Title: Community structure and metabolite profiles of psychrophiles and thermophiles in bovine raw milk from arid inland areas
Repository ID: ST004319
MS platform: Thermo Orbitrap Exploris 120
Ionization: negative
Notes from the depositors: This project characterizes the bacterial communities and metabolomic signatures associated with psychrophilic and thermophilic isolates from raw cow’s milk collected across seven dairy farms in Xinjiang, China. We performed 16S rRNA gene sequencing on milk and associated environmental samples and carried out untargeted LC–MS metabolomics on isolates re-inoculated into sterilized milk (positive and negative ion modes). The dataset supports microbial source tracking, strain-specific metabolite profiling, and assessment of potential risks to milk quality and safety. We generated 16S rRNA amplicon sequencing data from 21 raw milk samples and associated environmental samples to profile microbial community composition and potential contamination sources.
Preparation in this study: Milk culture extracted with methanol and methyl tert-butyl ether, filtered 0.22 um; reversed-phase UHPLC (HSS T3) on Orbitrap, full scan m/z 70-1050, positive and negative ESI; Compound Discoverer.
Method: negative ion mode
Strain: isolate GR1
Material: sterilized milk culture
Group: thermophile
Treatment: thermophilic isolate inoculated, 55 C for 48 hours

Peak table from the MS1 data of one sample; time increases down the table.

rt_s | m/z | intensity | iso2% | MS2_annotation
425 | 369.2434 | 2.6e6 | - | C24H33O3-
425 | 301.2181 | 7.7e5 | - |
425 | 373.2603 | 4.5e5 | - |
425 | 722.4724 | 4.0e5 | - |
425 | 588.4309 | 3.8e5 | - |
425 | 493.0710 | 2.8e5 | - |
425 | 117.9290 | 5.6e6 | - |
426 | 617.3862 | 3.1e5 | - |
426 | 591.4316 | 3.1e6 | 8 |
426 | 736.5063 | 6.9e5 | 27 |
426 | 584.4370 | 3.2e5 | - |
426 | 118.9272 | 1.6e6 | - |
426 | 631.4822 | 1.5e6 | - |
426 | 116.9289 | 5.3e7 | - |
427 | 423.2186 | 6.5e6 | 5 | C26H31O5-
427 | 117.9290 | 6.0e6 | - |
427 | 381.2080 | 4.9e5 | - |
427 | 583.4060 | 3.2e5 | - |
427 | 686.3787 | 2.6e5 | - |
427 | 586.4528 | 5.4e6 | 9 |
427 | 545.3288 | 8.3e5 | - |
427 | 674.5073 | 5.3e5 | - |
427 | 598.4531 | 2.8e5 | - |
427 | 648.4924 | 4.6e5 | - |
428 | 561.3253 | 2.8e6 | - |
428 | 527.1818 | 8.5e5 | - |
428 | 573.4210 | 5.2e5 | - |
428 | 656.4947 | 4.0e5 | - |
428 | 632.4588 | 2.3e5 | - |
428 | 116.9233 | 4.4e5 | - |
428 | 433.3364 | 2.9e6 | - |
429 | 423.3277 | 1.0e7 | 5 | C29H43O2-
429 | 695.4996 | 3.8e5 | - |
429 | 356.1874 | 2.4e5 | - |
429 | 422.2346 | 3.3e5 | - |
429 | 563.3307 | 2.7e5 | - |
429 | 616.4635 | 5.7e6 | - | C34H66NO6S-
429 | 644.4948 | 2.3e6 | 10 |
429 | 118.9272 | 1.6e6 | - |
429 | 842.5119 | 8.0e5 | - |
